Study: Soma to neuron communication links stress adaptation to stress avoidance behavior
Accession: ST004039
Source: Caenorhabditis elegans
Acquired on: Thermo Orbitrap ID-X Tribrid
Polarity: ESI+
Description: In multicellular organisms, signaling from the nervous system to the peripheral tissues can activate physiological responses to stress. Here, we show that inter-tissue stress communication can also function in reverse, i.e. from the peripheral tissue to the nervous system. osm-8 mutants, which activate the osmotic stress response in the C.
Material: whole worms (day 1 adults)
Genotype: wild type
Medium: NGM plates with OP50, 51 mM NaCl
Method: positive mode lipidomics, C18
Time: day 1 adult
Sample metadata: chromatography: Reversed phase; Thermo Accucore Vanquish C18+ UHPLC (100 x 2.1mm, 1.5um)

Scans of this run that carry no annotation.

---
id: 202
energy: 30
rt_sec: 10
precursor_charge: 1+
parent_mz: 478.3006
mz_array: [50.870, 61.924, 99.044, 309.240]
intensity_array: [61, 62, 100, 57]

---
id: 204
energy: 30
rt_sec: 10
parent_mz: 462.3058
mz_array: [88.112, 99.044, 102.128, 123.080]
intensity_array: [100, 31, 29, 32]

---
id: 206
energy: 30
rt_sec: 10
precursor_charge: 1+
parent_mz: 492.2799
mz_array: [59.035, 59.060, 66.987, 99.044, 264.801, 363.175]
intensity_array: [59, 64, 60, 100, 50, 88]

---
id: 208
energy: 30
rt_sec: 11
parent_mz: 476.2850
mz_array: [74.926, 88.112, 91.556, 111.974, 157.471]
intensity_array: [69, 100, 66, 60, 68]

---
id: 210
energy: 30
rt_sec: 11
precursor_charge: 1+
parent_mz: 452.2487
mz_array: [74.373, 81.383, 97.065, 99.044, 274.874, 294.406]
intensity_array: [90, 94, 95, 93, 96, 100]

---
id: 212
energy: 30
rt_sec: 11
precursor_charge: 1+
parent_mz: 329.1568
mz_array: [57.006, 88.111, 113.060, 255.123, 271.158, 329.153]
intensity_array: [59, 70, 82, 94, 76, 100]

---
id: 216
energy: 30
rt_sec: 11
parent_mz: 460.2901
mz_array: [65.035, 67.099, 88.112, 244.866, 390.720]
intensity_array: [34, 38, 100, 30, 32]

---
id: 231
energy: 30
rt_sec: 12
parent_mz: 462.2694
mz_array: [88.112, 99.044, 102.128, 113.060, 169.086, 368.119]
intensity_array: [100, 51, 70, 44, 38, 33]

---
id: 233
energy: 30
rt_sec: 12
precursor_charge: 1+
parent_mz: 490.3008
mz_array: [83.958, 88.112, 115.076, 123.080, 380.789]
intensity_array: [33, 100, 31, 34, 34]

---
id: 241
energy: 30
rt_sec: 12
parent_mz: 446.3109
mz_array: [88.112, 97.064, 102.127, 183.018]
intensity_array: [100, 33, 26, 25]

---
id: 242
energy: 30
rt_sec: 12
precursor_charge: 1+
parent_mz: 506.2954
mz_array: [88.112, 91.027, 97.064, 111.989, 113.060]
intensity_array: [100, 27, 32, 28, 30]

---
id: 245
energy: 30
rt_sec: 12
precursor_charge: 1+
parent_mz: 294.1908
mz_array: [68.785, 80.303, 87.927, 196.637]
intensity_array: [75, 85, 100, 84]

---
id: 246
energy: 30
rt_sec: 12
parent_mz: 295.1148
mz_array: [156.790, 295.115]
intensity_array: [15, 100]

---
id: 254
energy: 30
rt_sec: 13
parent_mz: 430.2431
mz_array: [88.112, 123.915, 135.963, 325.036]
intensity_array: [100, 32, 33, 34]

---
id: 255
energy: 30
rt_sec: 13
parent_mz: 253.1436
mz_array: [85.493, 100.918, 253.141]
intensity_array: [59, 63, 100]

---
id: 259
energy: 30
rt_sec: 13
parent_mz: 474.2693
mz_array: [58.921, 86.318, 88.112, 98.438, 99.044]
intensity_array: [31, 35, 100, 34, 36]

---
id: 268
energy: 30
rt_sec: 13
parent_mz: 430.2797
mz_array: [88.112, 195.267, 396.760]
intensity_array: [100, 32, 30]

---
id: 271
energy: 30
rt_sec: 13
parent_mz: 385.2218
mz_array: [88.112, 95.086, 97.065, 109.064, 123.042, 331.150]
intensity_array: [100, 58, 56, 59, 72, 52]

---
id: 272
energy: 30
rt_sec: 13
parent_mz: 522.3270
mz_array: [69.550, 88.112, 123.081, 145.664]
intensity_array: [66, 100, 86, 67]

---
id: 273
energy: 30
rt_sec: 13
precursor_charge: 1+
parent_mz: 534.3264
mz_array: [62.873, 99.044, 137.606, 206.393, 253.429, 255.415, 305.148, 460.331]
intensity_array: [59, 100, 65, 86, 79, 57, 70, 70]

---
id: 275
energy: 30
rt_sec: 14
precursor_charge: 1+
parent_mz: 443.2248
mz_array: [59.061, 64.083, 88.111, 129.050]
intensity_array: [100, 87, 72, 83]

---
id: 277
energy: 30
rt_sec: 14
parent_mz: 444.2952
mz_array: [72.057, 78.267, 88.112, 94.409, 119.681, 135.813, 348.625]
intensity_array: [35, 38, 100, 37, 48, 44, 39]

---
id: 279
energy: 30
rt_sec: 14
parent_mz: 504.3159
mz_array: [88.112, 97.065, 123.081]
intensity_array: [100, 44, 44]

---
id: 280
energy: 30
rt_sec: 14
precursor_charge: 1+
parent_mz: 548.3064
mz_array: [88.112, 96.059, 336.769, 367.899]
intensity_array: [100, 49, 47, 45]

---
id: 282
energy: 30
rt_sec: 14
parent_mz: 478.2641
mz_array: [57.180, 59.060, 88.112, 212.698]
intensity_array: [69, 80, 100, 68]

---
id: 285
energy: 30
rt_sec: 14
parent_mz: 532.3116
mz_array: [67.927, 69.988, 107.084, 390.036]
intensity_array: [99, 90, 88, 100]

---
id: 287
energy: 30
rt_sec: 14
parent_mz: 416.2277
mz_array: [61.346, 63.574, 88.112, 90.233, 118.440, 158.771, 281.210, 299.614]
intensity_array: [54, 47, 100, 50, 54, 49, 53, 54]

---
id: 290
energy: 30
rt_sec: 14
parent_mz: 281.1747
mz_array: [53.955, 104.992]
intensity_array: [11, 100]

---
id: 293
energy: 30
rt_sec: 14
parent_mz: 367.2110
mz_array: [74.015, 99.888, 123.080, 161.868, 219.150]
intensity_array: [100, 85, 95, 73, 91]

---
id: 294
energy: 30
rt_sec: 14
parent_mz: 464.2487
mz_array: [54.231, 97.065, 434.937]
intensity_array: [91, 100, 98]

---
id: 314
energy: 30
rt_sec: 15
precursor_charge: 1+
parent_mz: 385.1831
mz_array: [59.060, 69.030, 88.112, 97.065, 123.042, 164.854]
intensity_array: [48, 38, 100, 63, 68, 38]

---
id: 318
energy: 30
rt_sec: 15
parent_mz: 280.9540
mz_array: [53.568, 59.541, 104.992, 200.023]
intensity_array: [13, 12, 100, 16]

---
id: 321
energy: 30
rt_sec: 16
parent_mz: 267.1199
mz_array: [50.506, 52.761, 60.221, 97.904, 169.085, 199.659, 229.324, 267.121]
intensity_array: [58, 55, 51, 51, 79, 62, 59, 100]

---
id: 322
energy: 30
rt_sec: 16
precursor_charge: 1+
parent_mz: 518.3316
mz_array: [88.112, 137.584, 164.288, 193.436]
intensity_array: [100, 51, 68, 56]

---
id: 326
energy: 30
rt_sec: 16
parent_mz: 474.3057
mz_array: [59.060, 88.112, 123.080, 192.233, 334.929, 423.252]
intensity_array: [35, 100, 36, 30, 32, 29]

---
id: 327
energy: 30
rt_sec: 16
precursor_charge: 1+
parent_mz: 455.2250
mz_array: [59.060, 72.970, 123.041, 137.081, 380.220]
intensity_array: [97, 91, 100, 92, 90]

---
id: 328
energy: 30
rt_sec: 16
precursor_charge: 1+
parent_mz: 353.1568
mz_array: [58.896, 109.101, 123.080, 137.097, 255.189, 348.844, 353.154]
intensity_array: [45, 59, 52, 44, 48, 42, 100]

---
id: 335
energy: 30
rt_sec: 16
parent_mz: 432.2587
mz_array: [88.112, 113.060, 127.696, 148.916]
intensity_array: [100, 23, 18, 23]

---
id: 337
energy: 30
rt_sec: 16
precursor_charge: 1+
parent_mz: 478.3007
mz_array: [88.112, 97.065, 99.044, 212.207, 216.249]
intensity_array: [100, 60, 77, 53, 54]

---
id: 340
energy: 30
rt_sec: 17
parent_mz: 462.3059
mz_array: [88.112, 97.065, 99.044, 102.128, 115.075, 331.948]
intensity_array: [100, 87, 56, 66, 59, 50]

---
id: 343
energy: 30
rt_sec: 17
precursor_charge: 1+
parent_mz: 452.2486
mz_array: [50.890, 61.315, 82.288, 124.209, 134.332, 141.953, 214.958, 434.361]
intensity_array: [92, 100, 97, 81, 96, 78, 91, 82]

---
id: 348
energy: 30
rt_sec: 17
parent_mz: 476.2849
mz_array: [81.094, 88.112, 97.064, 102.127, 115.075, 316.373]
intensity_array: [64, 100, 80, 71, 80, 71]

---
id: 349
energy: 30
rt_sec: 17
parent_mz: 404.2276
mz_array: [53.908, 88.112, 97.065, 99.044, 123.081, 380.890]
intensity_array: [30, 100, 52, 33, 32, 32]

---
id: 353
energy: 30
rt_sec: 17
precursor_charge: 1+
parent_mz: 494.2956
mz_array: [58.741, 60.478, 97.065, 105.277, 242.717]
intensity_array: [79, 72, 100, 97, 100]

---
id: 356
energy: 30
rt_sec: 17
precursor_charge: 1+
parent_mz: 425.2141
mz_array: [207.946, 220.176, 335.086, 347.814, 425.217]
intensity_array: [98, 100, 90, 92, 93]

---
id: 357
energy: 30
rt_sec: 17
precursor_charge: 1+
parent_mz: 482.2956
mz_array: [53.868, 57.666, 63.769, 124.829, 133.086]
intensity_array: [46, 44, 48, 51, 100]

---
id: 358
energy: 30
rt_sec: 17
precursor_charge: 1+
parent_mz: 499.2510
mz_array: [74.052, 113.015, 123.041, 134.138]
intensity_array: [100, 86, 99, 99]

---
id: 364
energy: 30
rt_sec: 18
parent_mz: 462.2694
mz_array: [88.112, 102.128, 151.041, 233.156]
intensity_array: [100, 44, 32, 29]

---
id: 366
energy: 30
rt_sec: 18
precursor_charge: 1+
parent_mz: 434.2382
mz_array: [59.060, 74.096, 88.112, 97.064, 99.045]
intensity_array: [43, 51, 100, 53, 38]

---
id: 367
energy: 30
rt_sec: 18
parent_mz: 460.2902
mz_array: [69.626, 73.439, 88.112, 102.128, 119.086, 154.487, 180.611]
intensity_array: [39, 30, 100, 43, 54, 39, 31]

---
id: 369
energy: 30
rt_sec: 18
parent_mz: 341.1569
mz_array: [55.072, 73.904, 97.064, 123.042, 125.060, 170.044, 209.079, 341.156]
intensity_array: [46, 40, 60, 48, 44, 44, 68, 100]

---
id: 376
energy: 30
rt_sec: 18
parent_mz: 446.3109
mz_array: [88.112, 169.090, 187.111, 195.786, 231.012, 414.347, 429.919]
intensity_array: [100, 25, 32, 26, 27, 31, 28]

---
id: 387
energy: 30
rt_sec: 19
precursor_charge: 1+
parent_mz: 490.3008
mz_array: [53.276, 85.437, 88.112, 97.064, 98.424, 98.674, 212.809]
intensity_array: [30, 31, 100, 39, 33, 38, 34]

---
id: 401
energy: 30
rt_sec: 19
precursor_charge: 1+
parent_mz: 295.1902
mz_array: [123.080, 295.188]
intensity_array: [100, 87]

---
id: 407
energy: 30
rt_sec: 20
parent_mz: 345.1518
mz_array: [52.785, 88.112, 90.140, 92.015, 191.975]
intensity_array: [99, 100, 94, 99, 94]

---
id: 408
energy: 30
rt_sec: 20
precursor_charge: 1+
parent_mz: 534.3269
mz_array: [59.061, 85.007, 88.112, 195.866, 361.810]
intensity_array: [86, 67, 100, 78, 71]

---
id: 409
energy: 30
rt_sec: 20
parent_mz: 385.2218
mz_array: [88.112, 97.065, 123.042, 255.121, 308.953]
intensity_array: [69, 100, 81, 56, 54]

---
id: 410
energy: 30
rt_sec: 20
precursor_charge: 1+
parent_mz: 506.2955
mz_array: [88.112, 170.895, 205.802, 298.941, 421.053, 431.453]
intensity_array: [100, 35, 37, 36, 39, 38]

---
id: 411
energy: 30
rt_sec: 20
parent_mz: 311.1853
mz_array: [57.076, 83.085, 123.081, 139.073]
intensity_array: [62, 61, 100, 67]

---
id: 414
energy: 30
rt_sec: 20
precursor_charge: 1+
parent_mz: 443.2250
mz_array: [56.864, 61.764, 72.023, 72.719, 195.254, 288.756, 367.919]
intensity_array: [84, 85, 85, 90, 78, 89, 100]

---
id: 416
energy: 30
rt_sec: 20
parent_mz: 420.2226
mz_array: [71.683, 113.061, 154.919, 312.133]
intensity_array: [100, 88, 90, 99]

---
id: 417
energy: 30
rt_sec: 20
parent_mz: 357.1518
mz_array: [71.970, 88.112, 88.964, 124.066, 153.926, 209.078, 323.284]
intensity_array: [87, 91, 83, 87, 94, 100, 91]

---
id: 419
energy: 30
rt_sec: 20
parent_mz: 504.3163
mz_array: [65.804, 74.052, 88.112, 158.458]
intensity_array: [32, 36, 100, 37]

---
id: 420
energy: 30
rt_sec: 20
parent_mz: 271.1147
mz_array: [113.059, 113.316, 125.288, 268.830]
intensity_array: [100, 70, 69, 79]

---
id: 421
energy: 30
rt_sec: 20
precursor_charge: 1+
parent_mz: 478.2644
mz_array: [59.060, 88.112, 99.044, 115.075, 134.034, 389.779]
intensity_array: [87, 80, 100, 83, 86, 76]

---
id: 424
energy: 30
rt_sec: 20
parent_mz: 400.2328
mz_array: [61.099, 87.139, 88.112, 114.646, 222.439]
intensity_array: [29, 36, 100, 32, 38]

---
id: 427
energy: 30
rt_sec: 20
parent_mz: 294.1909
mz_array: [56.367, 73.798, 115.840, 126.674]
intensity_array: [89, 100, 84, 76]

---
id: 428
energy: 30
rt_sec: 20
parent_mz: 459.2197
mz_array: [59.060, 70.092, 72.590, 123.042]
intensity_array: [87, 61, 53, 100]

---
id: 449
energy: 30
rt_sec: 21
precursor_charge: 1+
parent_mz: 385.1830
mz_array: [97.065, 109.064, 123.041, 137.057, 207.042, 336.190]
intensity_array: [75, 71, 100, 64, 41, 43]

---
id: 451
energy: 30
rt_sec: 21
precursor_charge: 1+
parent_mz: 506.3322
mz_array: [88.112, 97.064, 101.060, 151.998, 216.183]
intensity_array: [100, 51, 52, 34, 38]

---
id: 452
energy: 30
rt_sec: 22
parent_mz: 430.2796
mz_array: [63.929, 88.112, 150.949, 153.986, 417.369]
intensity_array: [37, 100, 36, 33, 32]

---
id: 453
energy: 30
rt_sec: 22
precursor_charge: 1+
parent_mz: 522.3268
mz_array: [121.100, 123.081, 174.177, 249.919]
intensity_array: [85, 100, 83, 97]

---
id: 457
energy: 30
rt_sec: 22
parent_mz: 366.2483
mz_array: [59.824, 87.958, 123.080, 138.008]
intensity_array: [86, 89, 100, 96]

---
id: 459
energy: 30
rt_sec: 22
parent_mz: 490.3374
mz_array: [88.112, 97.065, 99.044, 123.079, 343.967]
intensity_array: [100, 32, 36, 38, 28]
